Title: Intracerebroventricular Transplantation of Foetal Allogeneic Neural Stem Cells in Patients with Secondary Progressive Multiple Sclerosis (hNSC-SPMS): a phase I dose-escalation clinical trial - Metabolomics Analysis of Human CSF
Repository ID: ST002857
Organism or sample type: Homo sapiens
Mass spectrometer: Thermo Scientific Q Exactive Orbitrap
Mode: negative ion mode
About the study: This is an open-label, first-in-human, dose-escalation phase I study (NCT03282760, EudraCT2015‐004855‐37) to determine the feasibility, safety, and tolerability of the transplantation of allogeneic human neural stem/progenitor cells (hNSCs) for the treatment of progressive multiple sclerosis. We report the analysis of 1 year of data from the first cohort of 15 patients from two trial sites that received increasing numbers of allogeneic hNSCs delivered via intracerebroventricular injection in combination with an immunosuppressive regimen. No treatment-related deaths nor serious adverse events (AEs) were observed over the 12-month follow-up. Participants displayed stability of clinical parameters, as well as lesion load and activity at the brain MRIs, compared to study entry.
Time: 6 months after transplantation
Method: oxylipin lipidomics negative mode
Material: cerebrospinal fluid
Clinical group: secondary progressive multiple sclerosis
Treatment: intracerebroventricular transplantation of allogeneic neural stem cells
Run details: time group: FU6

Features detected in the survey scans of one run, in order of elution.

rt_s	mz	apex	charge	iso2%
235	427.0325	1.8e5	1	55
235	368.9932	1.1e5	1	-
235	437.0614	1.1e5	1	107
235	228.9657	8.4e4	-	-
235	249.9781	4.0e4	-	-
235	347.0111	3.5e4	-	-
235	225.1494	2.9e4	-	-
235	327.2178	2.5e4	-	-
235	150.9877	1.8e5	-	-
235	429.0472	5.3e4	-	-
235	249.1492	4.6e4	-	-
235	481.0876	3.7e4	-	-
235	343.0527	3.2e4	-	-
235	444.9959	3.1e4	-	-
235	271.0132	2.7e4	-	-
235	445.9941	2.7e4	-	-
235	355.0058	2.5e4	-	-
235	304.0015	2.4e4	-	-
235	441.0510	2.1e4	-	-
236	150.0081	1.6e5	-	-
236	224.0321	1.1e5	-	-
236	375.0602	1.1e5	-	-
236	235.0073	6.4e4	-	-
236	211.0459	5.2e4	-	-
236	150.0118	4.8e4	-	-
236	173.0297	2.4e4	-	-
236	127.0379	2.4e4	-	-
236	355.0353	2.4e4	-	-
236	151.9873	2.3e4	-	-
236	435.0821	1.0e5	1	21
236	283.1553	3.5e4	-	-
236	417.0719	3.0e4	-	-
236	431.0328	2.6e5	1	20
236	302.0224	7.6e4	-	-
236	229.1441	7.5e4	-	-
236	479.1084	6.8e4	1	-
236	303.0199	3.2e4	-	-
236	283.9947	2.3e4	-	-
237	527.0206	2.3e5	1	31
237	282.9949	1.2e5	-	-
237	436.9698	7.5e4	1	23
237	335.0033	6.9e4	1	49
237	562.9974	3.4e4	-	-
237	573.0265	2.3e4	-	-
237	311.1863	2.2e4	-	-
237	271.1916	1.1e5	1	-
237	266.1035	9.3e4	-	-
237	595.0084	2.5e4	-	-
238	358.9934	3.8e4	-	-
238	127.0380	2.1e4	-	-
239	269.2122	1.6e5	-	-
239	291.0160	1.6e5	-	-
239	233.0280	1.3e5	-	-
239	421.0301	8.7e4	1	17
239	320.1901	6.9e4	-	-
239	307.1906	6.2e4	-	-
239	292.0154	2.1e4	-	-
239	377.0209	3.4e4	-	-
239	411.0012	2.7e4	-	-
239	285.2072	2.3e5	1	-
239	287.2228	2.4e4	-	-
239	317.1065	2.3e4	-	-
240	284.9742	4.0e4	-	-
241	389.2547	2.3e4	-	-
241	687.3177	1.2e5	-	-
241	501.0515	5.0e4	-	-
241	447.3116	5.0e4	-	-
241	300.0253	3.2e5	-	-
241	301.0231	2.3e5	-	-
241	345.0682	1.4e5	-	-
241	257.2124	4.4e4	-	-
241	335.1172	3.5e4	-	-
241	503.0492	3.2e4	-	-
241	193.0977	2.1e4	-	-
242	558.0171	1.5e5	1	23
242	239.0231	1.3e5	-	-
242	413.0029	9.5e4	1	37
242	282.9944	9.5e4	-	-
242	159.0084	8.6e4	-	-
242	227.0039	6.3e4	-	-
242	367.0142	5.6e4	-	-
242	493.0693	4.0e4	-	-
242	277.1442	3.8e4	-	-
242	229.1802	3.7e4	-	-
242	429.0474	3.2e4	-	-
242	238.6764	2.1e4	-	-
242	317.0543	1.8e5	-	-
242	381.0535	1.3e5	-	-
242	680.0762	1.2e5	-	-
242	138.0259	1.0e5	-	-
242	682.0748	7.1e4	-	-
242	382.0531	5.9e4	-	-
242	688.3212	5.5e4	-	-
242	343.0526	5.1e4	-	-
242	264.9832	5.0e4	-	-
242	353.0490	4.3e4	-	-
242	455.9688	3.6e4	-	-
242	153.0577	3.5e4	-	-
242	452.9701	3.0e4	-	-
242	127.0381	2.9e4	-	-
